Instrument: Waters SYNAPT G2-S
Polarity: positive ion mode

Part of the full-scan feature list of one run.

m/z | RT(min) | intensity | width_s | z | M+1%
320.2982 | 20.25 | 5.5e2 | 44 | - | -
611.3574 | 20.25 | 5.4e2 | 46 | - | -
439.1866 | 20.25 | 4.8e2 | 29 | - | -
116.8915 | 20.25 | 4.3e2 | 57 | - | -
497.5978 | 20.25 | 4.2e2 | 41 | - | -
827.6484 | 20.25 | 4.1e2 | 34 | - | -
526.4297 | 20.25 | 2.9e2 | 24 | - | -
170.1297 | 20.31 | 1.3e3 | 54 | - | -
516.5398 | 20.31 | 6.4e2 | 54 | - | -
371.0636 | 20.31 | 6.1e2 | 99 | - | -
747.5452 | 20.31 | 5.9e2 | 44 | - | -
644.4949 | 20.31 | 5.3e2 | 32 | - | -
260.7618 | 20.31 | 5.2e2 | 69 | - | -
256.2639 | 20.31 | 5.1e2 | 20 | - | -
236.2003 | 20.31 | 4.6e2 | 32 | - | -
703.5028 | 20.31 | 3.9e2 | 49 | - | -
129.1024 | 20.39 | 8.8e2 | 41 | - | -
307.2039 | 20.39 | 7.9e2 | 24 | - | -
322.7136 | 20.39 | 7.2e2 | 222 | - | -
343.0735 | 20.39 | 7.0e2 | 251 | - | -
441.3216 | 20.39 | 5.9e2 | 86 | - | -
824.7620 | 20.39 | 4.5e2 | 74 | - | -
787.5927 | 20.45 | 9.8e2 | 61 | - | -
470.5781 | 20.45 | 8.0e2 | 69 | - | -
561.3653 | 20.45 | 6.1e2 | 46 | - | -
472.5745 | 20.45 | 5.6e2 | 79 | - | -
269.2671 | 20.45 | 5.5e2 | 54 | - | -
782.7165 | 20.45 | 4.2e2 | 34 | - | -
290.1756 | 20.45 | 3.8e2 | 32 | - | -
246.7845 | 20.53 | 9.2e2 | 185 | - | -
347.3131 | 20.53 | 7.2e2 | 254 | - | -
318.7187 | 20.53 | 7.1e2 | 201 | - | -
427.3873 | 20.53 | 6.4e2 | 90 | - | -
212.1641 | 20.53 | 6.3e2 | 29 | - | -
211.1811 | 20.53 | 6.3e2 | 127 | - | -
210.1775 | 20.53 | 4.1e2 | 24 | - | -
777.5684 | 20.53 | 3.9e2 | 34 | - | -
527.2465 | 20.59 | 6.8e2 | 54 | - | -
836.2169 | 20.59 | 5.9e2 | 29 | - | -
844.6817 | 20.59 | 5.2e2 | 91 | - | -
468.5804 | 20.65 | 8.8e2 | 198 | - | -
246.1254 | 20.65 | 7.6e2 | 86 | - | -
707.1359 | 20.65 | 7.0e2 | 37 | - | -
297.2173 | 20.65 | 6.8e2 | 74 | - | -
309.2219 | 20.65 | 5.5e2 | 42 | - | -
244.7862 | 20.65 | 5.4e2 | 132 | - | -
305.1858 | 20.65 | 5.2e2 | 79 | - | -
165.1388 | 20.65 | 4.9e2 | 42 | - | -
479.6255 | 20.65 | 4.6e2 | 50 | - | -
540.4476 | 20.65 | 4.6e2 | 90 | - | -
763.2106 | 20.73 | 7.7e2 | 50 | - | -
452.6070 | 20.73 | 7.6e2 | 100 | - | -
503.3329 | 20.73 | 6.7e2 | 54 | - | -
437.2335 | 20.73 | 4.6e2 | 53 | - | -
389.3964 | 20.73 | 4.5e2 | 120 | - | -
431.3905 | 20.73 | 4.5e2 | 29 | - | -
434.3106 | 20.73 | 3.9e2 | 34 | - | -
104.1073 | 20.79 | 1.2e3 | 57 | - | -
547.3561 | 20.79 | 5.4e2 | 32 | - | -
270.3154 | 20.79 | 5.4e2 | 37 | - | -
752.6358 | 20.79 | 5.4e2 | 71 | - | -
503.3010 | 20.79 | 4.1e2 | 90 | - | -
805.4128 | 20.79 | 4.0e2 | 57 | - | -
477.2980 | 20.79 | 3.9e2 | 32 | - | -
570.5916 | 20.79 | 3.8e2 | 20 | - | -
520.1373 | 20.79 | 3.7e2 | 37 | - | -
701.3993 | 20.87 | 6.9e2 | 71 | - | -
362.3666 | 20.87 | 6.5e2 | 46 | - | -
773.5746 | 20.87 | 4.4e2 | 32 | - | -
737.4712 | 20.87 | 4.3e2 | 24 | - | -
848.7601 | 20.87 | 4.1e2 | 54 | - | -
734.5313 | 20.87 | 3.6e2 | 54 | - | -
621.3945 | 20.93 | 8.4e2 | 95 | - | -
761.3918 | 20.93 | 7.1e2 | 115 | - | -
561.3779 | 20.93 | 5.9e2 | 98 | - | -
354.2860 | 20.93 | 5.6e2 | 73 | - | -
144.9277 | 20.93 | 4.4e2 | 66 | - | -
175.1334 | 20.93 | 3.7e2 | 24 | - | -
621.3617 | 20.93 | 2.9e2 | 25 | - | -
497.2374 | 21.01 | 1.1e3 | 32 | - | -
841.6655 | 21.01 | 8.2e2 | 86 | - | -
336.6905 | 21.01 | 7.4e2 | 46 | - | -
209.0101 | 21.01 | 5.7e2 | 46 | - | -
794.7195 | 21.01 | 4.8e2 | 54 | - | -
220.1703 | 21.01 | 3.3e2 | 46 | - | -
605.3911 | 21.07 | 6.8e2 | 37 | - | -
710.1998 | 21.07 | 6.2e2 | 54 | - | -
175.1452 | 21.07 | 6.1e2 | 124 | - | -
549.4870 | 21.07 | 4.6e2 | 44 | - | -
688.2035 | 21.13 | 1.5e3 | 29 | - | -
817.6566 | 21.13 | 8.5e2 | 98 | - | -
751.5628 | 21.13 | 7.5e2 | 20 | - | -
790.5863 | 21.13 | 3.4e2 | 34 | - | -
845.6817 | 21.21 | 1.3e3 | 20 | - | -
552.6343 | 21.21 | 6.8e2 | 214 | - | -
423.2153 | 21.21 | 3.9e2 | 29 | - | -
836.2163 | 21.27 | 6.9e2 | 25 | - | -
330.3155 | 21.27 | 3.7e2 | 41 | - | -
151.0977 | 21.27 | 3.5e2 | 37 | - | -
764.2097 | 21.27 | 3.5e2 | 41 | - | -
813.6091 | 21.35 | 7.1e2 | 86 | - | -
320.2948 | 21.35 | 6.7e2 | 140 | - | -
459.2764 | 21.35 | 5.8e2 | 46 | - | -
457.3014 | 21.35 | 5.6e2 | 102 | - | -
379.1945 | 21.35 | 4.9e2 | 29 | - | -
759.5712 | 21.35 | 4.3e2 | 49 | - | -
238.1790 | 21.35 | 4.2e2 | 46 | - | -
542.2643 | 21.35 | 3.7e2 | 32 | - | -
237.0782 | 21.41 | 5.2e2 | 41 | - | -
195.1236 | 21.41 | 5.1e2 | 107 | - | -
793.6708 | 21.41 | 3.9e2 | 37 | - | -
773.5994 | 21.41 | 3.4e2 | 34 | - | -
815.6597 | 21.49 | 9.6e2 | 29 | - | -
831.6668 | 21.49 | 9.0e2 | 20 | - | -
283.1752 | 21.49 | 8.3e2 | 141 | - | -
709.4478 | 21.49 | 7.7e2 | 173 | - | -
533.3460 | 21.49 | 7.6e2 | 44 | - | -
753.4721 | 21.49 | 6.5e2 | 127 | - | -
839.6304 | 21.49 | 6.4e2 | 58 | - | -
362.3665 | 21.49 | 6.1e2 | 54 | - | -
488.3473 | 21.49 | 5.2e2 | 115 | - | -
669.6227 | 21.49 | 5.0e2 | 49 | - | -
570.5965 | 21.49 | 4.8e2 | 70 | - | -
703.4174 | 21.49 | 4.7e2 | 16 | - | -
822.7474 | 21.49 | 4.5e2 | 156 | - | -
847.6985 | 21.49 | 4.4e2 | 25 | - | -
717.5271 | 21.49 | 4.1e2 | 34 | - | -
102.9691 | 21.49 | 3.9e2 | 54 | - | -
805.4273 | 21.49 | 3.5e2 | 41 | - | -
331.2115 | 21.55 | 1.0e3 | 32 | - | -
523.4688 | 21.55 | 8.0e2 | 58 | - | -
782.1382 | 21.55 | 7.7e2 | 24 | - | -
577.3770 | 21.55 | 5.9e2 | 49 | - | -
655.3796 | 21.55 | 5.2e2 | 20 | - | -
774.5917 | 21.55 | 5.1e2 | 95 | - | -
697.6492 | 21.55 | 4.5e2 | 86 | - | -
366.4091 | 21.55 | 4.2e2 | 58 | - | -
335.1683 | 21.55 | 4.1e2 | 46 | - | -
437.2364 | 21.55 | 3.8e2 | 46 | - | -
845.6998 | 21.61 | 1.6e3 | 79 | - | -
376.3562 | 21.61 | 9.1e2 | 78 | - | -
473.3228 | 21.61 | 7.8e2 | 185 | - | -
278.1087 | 21.61 | 5.4e2 | 58 | - | -
709.1247 | 21.61 | 4.4e2 | 29 | - | -
844.6740 | 21.61 | 4.3e2 | 16 | - | -
454.2128 | 21.69 | 6.8e2 | 115 | - | -
234.1843 | 21.69 | 6.0e2 | 66 | - | -
246.1255 | 21.69 | 5.6e2 | 25 | - | -
600.4686 | 21.69 | 5.4e2 | 86 | - | -
358.0668 | 21.69 | 4.7e2 | 66 | - | -
815.6157 | 21.69 | 4.6e2 | 29 | - | -
747.5463 | 21.69 | 4.1e2 | 46 | - | -
388.2530 | 21.69 | 4.0e2 | 46 | - | -
335.3422 | 21.69 | 4.0e2 | 54 | - | -
750.5170 | 21.69 | 3.5e2 | 54 | - | -
841.6723 | 21.75 | 1.0e3 | 32 | - | -
431.0884 | 21.75 | 9.5e2 | 24 | - | -
351.0994 | 21.75 | 8.7e2 | 115 | - | -
818.6783 | 21.75 | 8.4e2 | 32 | - | -
327.0772 | 21.75 | 6.0e2 | 70 | - | -
561.3655 | 21.75 | 5.7e2 | 66 | - | -
824.7653 | 21.75 | 4.7e2 | 25 | - | -
790.6364 | 21.75 | 4.4e2 | 41 | - | -
731.1264 | 21.83 | 1.2e3 | 62 | - | -
780.1391 | 21.83 | 8.5e2 | 58 | - | -
832.6744 | 21.83 | 7.7e2 | 54 | - | -
439.2040 | 21.83 | 7.2e2 | 34 | - | -
270.3149 | 21.83 | 5.9e2 | 95 | - | -
776.5752 | 21.83 | 5.3e2 | 50 | - | -
227.2005 | 21.83 | 5.3e2 | 91 | - | -
614.4838 | 21.83 | 4.2e2 | 61 | - | -
203.1477 | 21.83 | 3.5e2 | 37 | - | -
837.2311 | 21.89 | 9.3e2 | 74 | 1 | 54
483.2229 | 21.89 | 7.7e2 | 29 | - | -
367.1549 | 21.89 | 6.4e2 | 139 | - | -
336.6898 | 21.89 | 6.3e2 | 58 | - | -
269.2668 | 21.89 | 5.6e2 | 20 | - | -
685.4425 | 21.89 | 5.3e2 | 90 | - | -
773.5792 | 21.89 | 5.0e2 | 107 | - | -
793.5382 | 21.89 | 4.5e2 | 29 | - | -
720.5216 | 21.89 | 4.0e2 | 61 | - | -
785.6014 | 21.89 | 3.6e2 | 24 | - | -
723.5131 | 21.97 | 1.3e3 | 58 | - | -
844.6803 | 21.97 | 1.2e3 | 120 | - | -
608.3839 | 21.97 | 7.5e2 | 152 | - | -
410.2843 | 21.97 | 5.7e2 | 41 | - | -
751.5612 | 21.97 | 5.6e2 | 41 | - | -
679.4419 | 21.97 | 5.0e2 | 46 | - | -
649.4322 | 21.97 | 5.0e2 | 58 | - | -
790.5971 | 21.97 | 4.8e2 | 58 | - | -
103.0758 | 21.97 | 4.4e2 | 32 | - | -
441.2980 | 21.97 | 4.0e2 | 29 | - | -
318.2786 | 22.03 | 7.5e2 | 169 | - | -
328.2089 | 22.03 | 6.2e2 | 70 | - | -
225.1956 | 22.03 | 5.9e2 | 112 | - | -
591.3851 | 22.03 | 5.6e2 | 149 | - | -
811.6031 | 22.03 | 5.2e2 | 32 | 1 | 79
547.3628 | 22.03 | 5.1e2 | 32 | - | -
207.1852 | 22.03 | 4.8e2 | 141 | - | -
325.1884 | 22.03 | 4.4e2 | 95 | - | -
763.5483 | 22.03 | 3.8e2 | 41 | - | -
688.2037 | 22.09 | 1.7e3 | 49 | - | -
787.5985 | 22.09 | 1.4e3 | 44 | - | -
817.6738 | 22.09 | 1.1e3 | 29 | - | -
761.3914 | 22.09 | 1.1e3 | 132 | - | -
567.3281 | 22.09 | 7.7e2 | 83 | - | -
603.5325 | 22.09 | 7.1e2 | 29 | - | -
748.5476 | 22.09 | 6.4e2 | 44 | - | -
459.2743 | 22.09 | 5.8e2 | 70 | - | -
705.5027 | 22.09 | 5.7e2 | 49 | - | -
789.6007 | 22.09 | 5.6e2 | 37 | - | -
848.7647 | 22.09 | 4.6e2 | 115 | - | -
402.4080 | 22.09 | 4.6e2 | 70 | - | -
837.5920 | 22.09 | 4.5e2 | 41 | - | -
719.5279 | 22.09 | 4.4e2 | 41 | - | -
423.2184 | 22.09 | 4.2e2 | 66 | - | -
185.1655 | 22.09 | 3.9e2 | 20 | - | -
734.5435 | 22.09 | 3.8e2 | 36 | - | -
466.3464 | 22.09 | 3.3e2 | 20 | - | -
831.6897 | 22.17 | 1.1e3 | 82 | - | -
283.0493 | 22.17 | 8.8e2 | 124 | - | -
635.4093 | 22.17 | 8.2e2 | 131 | - | -
631.1095 | 22.17 | 7.7e2 | 98 | - | -
431.3904 | 22.17 | 4.1e2 | 20 | - | -
760.5669 | 22.17 | 3.9e2 | 37 | - | -
330.3151 | 22.17 | 3.9e2 | 37 | - | -
120.1024 | 22.23 | 7.1e2 | 141 | - | -
369.4271 | 22.23 | 6.6e2 | 330 | - | -
611.3516 | 22.23 | 5.8e2 | 115 | - | -
503.3312 | 22.23 | 5.4e2 | 46 | - | -
261.1965 | 22.23 | 4.0e2 | 124 | - | -
839.6169 | 22.31 | 7.0e2 | 78 | 1 | 56
371.0642 | 22.31 | 5.6e2 | 37 | - | -
351.1409 | 22.31 | 5.0e2 | 161 | - | -
761.6063 | 22.31 | 4.6e2 | 49 | - | -
370.3867 | 22.31 | 4.5e2 | 25 | - | -
260.7603 | 22.31 | 4.4e2 | 32 | - | -
685.4413 | 22.37 | 7.2e2 | 16 | - | -
732.1296 | 22.37 | 6.7e2 | 34 | - | -
815.6611 | 22.37 | 6.6e2 | 24 | - | -
773.5968 | 22.37 | 5.9e2 | 131 | - | -
817.6311 | 22.37 | 5.8e2 | 58 | - | -
181.1333 | 22.37 | 4.7e2 | 78 | - | -
356.6845 | 22.37 | 4.7e2 | 51 | - | -
441.3214 | 22.37 | 4.4e2 | 46 | - | -
299.1597 | 22.37 | 4.3e2 | 49 | - | -
158.1544 | 22.37 | 4.2e2 | 63 | - | -
310.2203 | 22.37 | 4.0e2 | 20 | - | -
781.1545 | 22.45 | 1.7e3 | 42 | - | -
723.5020 | 22.45 | 8.1e2 | 37 | - | -
693.4468 | 22.45 | 7.4e2 | 83 | - | -
837.6079 | 22.45 | 6.2e2 | 65 | - | -
549.4841 | 22.45 | 5.6e2 | 20 | - | -
827.6594 | 22.45 | 4.8e2 | 32 | - | -
804.6043 | 22.45 | 4.7e2 | 34 | - | -
809.5619 | 22.45 | 3.6e2 | 29 | - | -
803.6400 | 22.51 | 1.3e3 | 20 | - | -
286.3121 | 22.51 | 9.0e2 | 29 | - | -
720.5200 | 22.51 | 6.4e2 | 24 | - | -
830.6574 | 22.51 | 6.3e2 | 46 | - | -
632.1129 | 22.51 | 6.0e2 | 136 | - | -
561.3718 | 22.51 | 5.5e2 | 16 | - | -
353.2185 | 22.51 | 5.3e2 | 70 | - | -
556.4402 | 22.51 | 4.5e2 | 58 | - | -
324.2007 | 22.51 | 4.5e2 | 46 | - | -
340.3928 | 22.51 | 4.3e2 | 90 | - | -
840.6497 | 22.57 | 5.2e2 | 103 | - | -
577.5136 | 22.57 | 5.2e2 | 61 | - | -
441.2959 | 22.57 | 4.2e2 | 37 | - | -
816.6449 | 22.65 | 1.0e3 | 129 | - | -
734.5321 | 22.65 | 7.8e2 | 98 | - | -
517.3482 | 22.65 | 6.8e2 | 90 | - | -
603.5246 | 22.65 | 6.6e2 | 58 | - | -
297.2175 | 22.65 | 5.5e2 | 66 | - | -
223.0641 | 22.65 | 5.2e2 | 29 | - | -
389.3961 | 22.71 | 6.4e2 | 58 | - | -
746.5553 | 22.71 | 5.5e2 | 180 | - | -
785.5809 | 22.71 | 5.2e2 | 46 | - | -
301.0752 | 22.71 | 4.3e2 | 36 | - | -
817.6749 | 22.79 | 1.2e3 | 25 | - | -
831.6920 | 22.79 | 8.7e2 | 54 | - | -
600.4680 | 22.79 | 5.7e2 | 37 | - | -
788.6121 | 22.85 | 9.0e2 | 132 | - | -
842.6774 | 22.85 | 8.5e2 | 78 | - | -
250.1889 | 22.85 | 8.0e2 | 95 | - | -
193.1696 | 22.85 | 6.0e2 | 20 | - | -
733.5485 | 22.85 | 4.4e2 | 24 | - | -
802.6032 | 22.85 | 4.4e2 | 58 | - | -
836.5974 | 22.85 | 4.2e2 | 29 | - | -
829.6660 | 22.93 | 1.4e3 | 124 | - | -
522.5993 | 22.93 | 9.6e2 | 100 | - | -
373.2178 | 22.93 | 5.0e2 | 25 | - | -
753.4740 | 22.93 | 4.9e2 | 44 | - | -
238.1803 | 22.93 | 4.7e2 | 94 | - | -
379.1354 | 22.93 | 4.7e2 | 16 | - | -
710.2048 | 22.99 | 9.3e2 | 110 | - | -
343.2985 | 22.99 | 8.3e2 | 82 | - | -
498.2382 | 22.99 | 7.2e2 | 137 | - | -
839.6258 | 22.99 | 6.6e2 | 46 | - | -
101.9503 | 22.99 | 6.4e2 | 78 | - | -
811.6003 | 22.99 | 5.5e2 | 41 | - | -
366.4084 | 22.99 | 5.2e2 | 49 | - | -
129.1031 | 22.99 | 5.0e2 | 41 | - | -
225.1605 | 22.99 | 4.8e2 | 42 | - | -
788.5883 | 22.99 | 4.5e2 | 99 | - | -
814.6072 | 23.05 | 6.2e2 | 75 | - | -
835.5818 | 23.05 | 6.2e2 | 37 | - | -
432.2793 | 23.05 | 5.9e2 | 214 | - | -
359.2399 | 23.05 | 5.8e2 | 65 | - | -
703.4175 | 23.05 | 5.5e2 | 73 | - | -
400.9824 | 23.05 | 4.9e2 | 103 | - | -
847.7039 | 23.05 | 4.9e2 | 63 | - | -
832.6829 | 23.13 | 1.5e3 | 75 | - | -
836.2493 | 23.13 | 1.1e3 | 25 | - | -
685.4465 | 23.13 | 6.1e2 | 29 | - | -
703.4965 | 23.13 | 6.1e2 | 25 | - | -
454.2108 | 23.13 | 4.8e2 | 29 | - | -
327.0765 | 23.13 | 4.8e2 | 32 | - | -
691.4890 | 23.13 | 4.6e2 | 46 | - | -
188.1282 | 23.13 | 4.5e2 | 37 | - | -
274.1699 | 23.13 | 3.3e2 | 29 | - | -
815.6587 | 23.19 | 8.8e2 | 20 | - | -
591.3848 | 23.19 | 8.5e2 | 34 | - | -
374.6544 | 23.19 | 5.2e2 | 49 | - | -
751.5677 | 23.19 | 5.0e2 | 79 | - | -
762.2216 | 23.27 | 2.3e3 | 70 | - | -
829.6594 | 23.27 | 1.8e3 | 46 | 1 | 51
801.6421 | 23.27 | 7.7e2 | 37 | - | -
195.1591 | 23.27 | 6.8e2 | 54 | - | -
429.2960 | 23.27 | 6.4e2 | 107 | - | -
810.7503 | 23.27 | 6.0e2 | 87 | - | -
234.1861 | 23.27 | 5.7e2 | 32 | - | -
808.7342 | 23.27 | 5.5e2 | 32 | - | -
749.5146 | 23.27 | 5.4e2 | 78 | - | -
345.1673 | 23.27 | 4.8e2 | 22 | - | -
844.6859 | 23.33 | 1.3e3 | 107 | - | -
763.2118 | 23.33 | 8.8e2 | 44 | - | -
283.0457 | 23.33 | 6.3e2 | 37 | - | -
402.4071 | 23.33 | 5.3e2 | 29 | - | -
323.1300 | 23.33 | 5.3e2 | 132 | - | -
843.6507 | 23.33 | 5.0e2 | 46 | - | -
381.1056 | 23.33 | 4.8e2 | 32 | - | -
389.1924 | 23.33 | 4.7e2 | 58 | - | -
427.3894 | 23.42 | 4.8e2 | 41 | - | -
353.2208 | 23.42 | 4.3e2 | 37 | - | -
517.3492 | 23.47 | 8.5e2 | 78 | - | -
805.4179 | 23.47 | 6.4e2 | 107 | - | -
325.1878 | 23.47 | 5.8e2 | 54 | - | -
762.5540 | 23.47 | 5.5e2 | 37 | - | -
705.5027 | 23.47 | 4.5e2 | 29 | - | -
213.2413 | 23.47 | 4.4e2 | 37 | - | -
454.2120 | 23.53 | 7.4e2 | 34 | - | -
705.4890 | 23.53 | 6.7e2 | 32 | - | -
278.9539 | 23.53 | 6.3e2 | 91 | - | -
371.3276 | 23.53 | 5.9e2 | 25 | - | -
575.4979 | 23.53 | 4.7e2 | 20 | - | -
669.6257 | 23.53 | 4.2e2 | 34 | - | -
465.3469 | 23.61 | 1.3e3 | 87 | 1 | 37
837.2374 | 23.61 | 1.0e3 | 120 | - | -
775.6153 | 23.61 | 7.6e2 | 141 | - | -
503.3325 | 23.61 | 6.6e2 | 32 | - | -
547.3597 | 23.61 | 6.0e2 | 95 | - | -
356.6839 | 23.61 | 5.4e2 | 87 | - | -
706.1299 | 23.67 | 2.3e3 | 193 | - | -
523.2987 | 23.67 | 8.6e2 | 61 | - | -
459.3061 | 23.67 | 6.7e2 | 165 | - | -
815.6164 | 23.67 | 6.2e2 | 83 | - | -
430.2427 | 23.67 | 5.4e2 | 78 | - | -
600.4629 | 23.67 | 5.1e2 | 54 | - | -
702.4100 | 23.76 | 1.3e3 | 54 | - | -
429.2332 | 23.76 | 8.7e2 | 29 | - | -
733.5356 | 23.76 | 5.4e2 | 42 | - | -
796.7364 | 23.76 | 5.4e2 | 91 | - | -
501.1511 | 23.76 | 3.9e2 | 34 | - | -
495.2652 | 23.81 | 6.3e2 | 193 | - | -
262.7589 | 23.81 | 4.9e2 | 41 | - | -
819.6784 | 23.81 | 4.9e2 | 46 | - | -
116.8910 | 23.81 | 4.5e2 | 22 | - | -
664.4454 | 23.90 | 1.2e3 | 58 | - | -
369.4269 | 23.90 | 6.6e2 | 63 | - | -
837.5875 | 23.90 | 6.3e2 | 49 | - | -
376.9343 | 23.90 | 5.8e2 | 54 | - | -
760.5639 | 23.90 | 5.6e2 | 49 | - | -
415.2802 | 23.90 | 5.3e2 | 29 | - | -
103.9560 | 23.90 | 5.0e2 | 107 | - | -
824.7654 | 23.90 | 4.7e2 | 58 | - | -
706.5009 | 23.96 | 8.3e2 | 83 | - | -
281.0989 | 23.96 | 4.7e2 | 49 | - | -
335.3404 | 23.96 | 4.0e2 | 25 | - | -
830.6607 | 24.01 | 1.2e3 | 66 | 1 | 48
814.6335 | 24.01 | 9.6e2 | 83 | - | -
789.6139 | 24.01 | 8.1e2 | 49 | 1 | 74
827.6585 | 24.01 | 6.8e2 | 54 | - | -
746.5509 | 24.01 | 6.8e2 | 49 | - | -
774.5945 | 24.01 | 6.7e2 | 41 | - | -
411.1809 | 24.01 | 6.3e2 | 37 | - | -
608.3928 | 24.01 | 5.8e2 | 41 | - | -
799.6159 | 24.01 | 5.4e2 | 58 | - | -
225.1968 | 24.01 | 5.0e2 | 79 | - | -
836.5984 | 24.01 | 4.8e2 | 73 | - | -
